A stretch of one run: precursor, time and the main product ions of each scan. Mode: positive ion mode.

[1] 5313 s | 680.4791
294.9876/8
309.3519/7
346.3932/6
354.3566/7
449.0391/8
469.3665/6
485.4589/5
488.2888/10
492.5939/9
496.3517/9
506.4605/10
522.3763/5
534.4211/7
535.7255/7
550.3171/8
561.2671/6
568.3250/9
576.2457/5
578.5471/5
585.4893/5
586.5050/5
595.1236/29
603.4075/10
608.4178/6
617.4232/8
620.4237/27
622.1263/17
624.5257/40
634.8431/15
636.7894/18
637.6432/8
644.4688/10
645.3863/11
662.4098/100
663.4677/55
671.3260/5

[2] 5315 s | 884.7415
183.9777/100
184.8667/9
344.0474/6
355.1109/5
439.3633/6
504.4079/11
558.7987/6
584.5406/6
589.3625/8
601.4442/8
622.6155/6
629.4617/6
677.0364/5
684.6067/9
701.6672/18
705.4601/7
755.6382/7
767.4529/7
782.8173/6
787.7882/7
797.5348/15
799.6577/30
810.0847/9
824.5410/29
825.7460/8
826.7151/6
828.2556/6
828.8942/6
840.1481/7
841.7717/7
850.4546/6
865.9017/13
866.7675/35
867.5981/44
876.6345/8
882.7773/8

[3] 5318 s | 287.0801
105.0283/10
177.0268/100
186.9686/5
189.1529/4
205.0784/4
225.0552/4
227.0907/13
228.1458/3
229.1447/4
231.0373/5
241.2062/7
244.0346/6
245.1086/4
251.2038/4
259.2401/5
269.1210/43
270.1561/5

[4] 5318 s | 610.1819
149.0449/14
167.0553/4
221.0842/27
239.0948/13
255.2306/4
281.0506/16
283.2630/22
285.0096/29
299.0616/19
344.9766/4
355.0700/100
400.9849/10
415.0365/10
418.9965/7

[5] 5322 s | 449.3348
109.1064/5
141.1858/14
142.1559/7
143.1374/5
168.0454/4
179.0120/8
185.0251/5
249.1169/12
265.0750/5
270.9365/5
290.1458/13
291.1036/32
307.2244/4
330.1501/5
333.1524/4
347.2002/6
352.3037/4
353.3245/7
361.1317/9
364.0444/4
364.8949/4
376.1310/4
386.3839/4
387.2318/5
388.1442/9
389.0997/76
389.9662/19
391.0913/46
392.0049/8
403.3104/8
413.2773/11
414.2177/6
420.0037/5
431.3286/100
432.2596/31
440.5089/6

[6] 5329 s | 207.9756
111.0229/13
122.8739/20
137.9215/36
139.1505/45
164.1299/34
165.1132/16
166.9514/12
180.1911/19
189.1888/11
190.0211/15
191.0853/100
193.0863/12
205.1913/13

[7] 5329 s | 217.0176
98.9752/2
111.0441/3
114.0912/5
115.0506/1
115.9241/1
129.0688/1
137.9850/1
138.9927/2
140.9713/1
155.0701/13
156.9353/1
156.9510/1
157.0970/5
157.9354/9
158.0120/3
158.1174/1
158.9473/7
171.1198/1
173.0806/9
174.9728/1
175.1128/1
175.9404/1
177.0083/4
181.9982/5
187.0033/1
189.0934/1
199.0968/2
199.1482/1
207.9677/1
217.0178/100

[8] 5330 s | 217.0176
101.0409/13
128.9992/6
155.1627/61
156.9884/69
157.9227/20
161.1198/14
171.1977/5
173.0723/54
173.9985/15
180.9739/21
199.1265/100
201.0326/16

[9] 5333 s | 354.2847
103.1016/97
112.1011/4
118.1049/4
124.0921/4
135.1638/5
156.0316/4
164.0230/4
175.1051/56
179.0120/8
196.1074/4
198.1728/5
239.2547/7
247.9860/5
250.2781/7
260.0970/4
266.1428/10
267.1073/26
271.8430/17
277.1502/7
280.1453/10
286.8016/10
290.1357/9
292.3194/5
294.1611/25
296.2162/5
298.1501/5
300.2928/6
308.0329/6
310.1992/6
312.1528/5
318.1400/8
319.1066/18
326.1900/5
336.1775/100
337.1643/71
339.1174/4

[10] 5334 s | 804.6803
184.0316/100
185.0749/8
435.4239/3
458.2225/3
463.1878/4
532.6405/3
547.5555/4
548.4965/8
549.5927/4
573.5490/4
591.4822/14
607.4563/3
619.7159/4
621.6683/5
632.6652/4
644.5457/6
660.8353/6
663.5822/5
697.4493/4
705.4921/5
719.4170/8
730.8309/6
743.3511/4
744.8137/23
745.5996/11
746.6025/11
747.3163/7
761.7318/7
762.3484/4
768.8146/6
782.0522/3
786.5698/39
787.6313/18
802.4313/4

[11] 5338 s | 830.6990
184.0070/100
771.2186/7
812.3202/5
813.0328/6
813.7657/4

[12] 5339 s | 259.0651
90.0098/7
109.0962/8
117.1001/5
125.0504/4
147.0139/5
151.1487/9
156.9380/15
162.9212/6
164.9592/5
173.2057/7
189.1367/8
198.0908/7
199.1435/42
200.1473/15
203.2080/24
206.0329/8
213.2156/18
215.1382/8
216.9793/56
218.1884/5
227.0938/19
229.0821/4
231.1825/10
240.1263/18
241.1671/100
242.1098/28

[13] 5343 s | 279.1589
81.1032/16
137.1346/6
139.0315/5
150.1337/6
167.1169/45
189.0008/6
205.1757/41
207.0372/6
215.2298/13
219.0043/36
220.9566/7
222.1324/12
223.0822/22
233.2371/9
235.0959/5
236.1131/22
237.1623/16
251.2580/26
252.2306/30
261.1526/100
271.1322/8

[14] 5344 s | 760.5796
183.9867/100
281.0365/7
282.1742/4
283.0768/4
431.0484/4
503.1690/5
504.1806/6
505.1445/11
547.3010/14
619.6343/3
675.0332/5
700.3494/11
701.4021/6
702.3625/8
729.9771/4
742.4985/24
743.6171/16

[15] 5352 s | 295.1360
123.0517/12
137.1516/8
149.0998/4
157.0786/3
165.1351/6
179.0361/10
181.0641/5
195.2467/5
207.1409/17
209.2228/4
219.1277/4
235.1513/25
236.1907/7
237.1023/23
238.1767/4
239.1675/5
249.0667/14
251.0992/3
253.1403/21
259.2494/19
267.2691/7
268.2287/3
273.2659/3
277.1676/100
278.1615/13

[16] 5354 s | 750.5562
184.0731/100
185.0769/21
186.0771/6
387.2857/5
398.9939/14
399.9950/14
400.9960/28

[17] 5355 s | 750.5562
183.9739/62
184.9971/14
299.1827/12
390.2800/35
392.0837/9
446.0507/12
505.7110/8
509.5589/8
534.6309/10
549.5227/8
575.1144/15
576.0087/12
579.7472/9
609.1105/19
614.9880/8
619.1901/12
633.9254/10
648.3403/12
662.2500/11
665.3867/32
668.9091/10
687.2329/21
689.9177/40
690.6176/30
691.9583/100
695.6132/10
704.8196/10
705.5996/19
706.7357/19
707.6689/29
714.3219/15
731.9709/74
732.7028/74
733.3708/31
734.0560/11
741.9716/15

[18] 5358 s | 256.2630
129.0389/9
141.1563/4
166.0976/4
186.1864/7
196.1315/40
197.0557/13
198.1637/20
200.1828/5
201.2187/4
210.1579/12
214.2361/24
220.1983/8
238.2397/100
239.1142/60

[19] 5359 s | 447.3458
85.0793/12
99.1382/13
141.0637/63
149.0147/4
289.1324/100
307.2533/35
387.2922/5
388.3191/3
429.3367/6

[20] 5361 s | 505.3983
347.3116/4
352.0600/4
375.1384/10
379.3466/12
387.4122/5
389.2142/6
392.3763/5
393.3291/7
395.2081/4
407.6933/5
411.3976/9
417.2816/5
420.1070/9
421.0063/6
423.2179/5
428.2647/5
431.2843/12
433.1878/6
441.8908/5
443.4883/10
445.1946/43
446.1875/12
447.1862/38
448.3437/6
459.5003/9
461.4120/7
462.2405/12
463.0432/6
463.8840/6
469.4266/8
470.3416/6
487.4761/100
488.3004/25
489.1179/4
496.4804/41
502.2024/4

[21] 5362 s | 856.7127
184.0187/100
600.6188/5
797.6144/5
838.8418/18
839.5912/5

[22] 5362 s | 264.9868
221.9924/8
222.9765/100
223.9780/72
224.9786/31
264.9868/48

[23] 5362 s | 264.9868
109.1257/4
125.1442/8
134.0516/4
137.1032/4
149.1135/8
163.1919/4
167.1750/3
177.0204/6
181.0309/12
183.0202/3
189.2157/5
191.2149/4
201.1802/10
202.1966/3
203.1976/4
205.0746/31
206.1344/7
207.0352/20
219.2353/7
220.0632/4
221.1378/6
222.1303/5
223.2035/12
229.2661/5
246.2895/10
247.1388/100
248.1743/13

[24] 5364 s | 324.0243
187.1648/3
212.1354/3
235.1483/3
239.1858/8
253.2170/3
260.1153/4
264.0087/100
265.0421/73
266.1608/5
277.2092/4
279.9920/8
281.1417/3
305.3124/28
306.2676/26

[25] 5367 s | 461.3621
141.0600/7
155.0908/11
205.0513/6
213.1145/5
217.7648/6
255.2636/9
289.1045/16
303.3079/9
321.2506/12
329.2321/11
343.2259/7
348.3066/7
349.3129/11
373.3140/12
376.0117/7
383.3029/10
387.3101/8
399.4443/14
401.0315/79
401.7227/7
403.0876/49
404.4097/8
405.2330/18
417.3120/21
418.1501/8
419.2434/13
420.2876/6
427.1746/5
429.1869/6
430.9078/10
432.0101/9
443.3048/100
444.3246/47
445.2953/11
452.3659/23
459.2726/6

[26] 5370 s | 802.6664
183.9949/100
518.4764/4
534.5631/3
541.3928/4
546.0349/4
574.7277/4
668.9089/6
672.8495/3
713.5874/6
717.6169/5
730.4615/6
741.3702/8
742.5673/4
743.5872/7
744.6196/4
757.5192/5
758.5858/4
759.6456/5
767.3903/9
781.1322/4
784.5278/15
785.4187/12
786.4275/4

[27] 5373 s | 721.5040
184.0538/100
185.0352/18
397.4215/7
410.3238/6
430.2856/6
465.5450/8
511.8007/10
518.3435/7
525.3130/5
533.6942/7
574.4888/5
579.5955/8
594.3751/12
595.4492/15
607.4580/5
619.4716/6
633.0568/7
633.6765/11
636.2468/14
657.6891/5
661.3488/71
663.1045/10
677.2137/12
679.3282/10
680.6096/7
685.2875/8
689.3168/8
691.3582/6
694.4048/8
699.6046/5
702.9711/31
703.6493/48
704.6241/20
707.2645/7
709.4583/6
712.6942/8

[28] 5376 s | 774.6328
184.0289/100
185.1070/7
397.3998/3
473.5706/3
536.6234/4
560.6948/3
592.1144/4
634.0605/5
700.6473/4
714.7334/8
731.5438/5
732.4510/6
739.6901/8
741.9421/5
746.2231/6
747.5527/5
756.7766/12
757.7244/9
766.0264/5

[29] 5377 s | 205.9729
148.1115/1
162.1273/1
163.1209/1
163.9788/1
164.0904/1
188.1075/1
205.9737/100

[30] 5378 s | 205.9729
148.1052/27
151.1450/19
162.0889/46
163.1401/64
163.9303/100
188.0699/40
188.8699/71

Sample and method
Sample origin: Homo sapiens
Mass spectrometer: LTQ Orbitrap Velos
Strain: Calu-3
Time: 48 h
Extract: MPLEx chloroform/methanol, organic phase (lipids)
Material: cultured lung cells, lipid extract
Treatment: pandemic H1N1 influenza virus (Cal04)
Method: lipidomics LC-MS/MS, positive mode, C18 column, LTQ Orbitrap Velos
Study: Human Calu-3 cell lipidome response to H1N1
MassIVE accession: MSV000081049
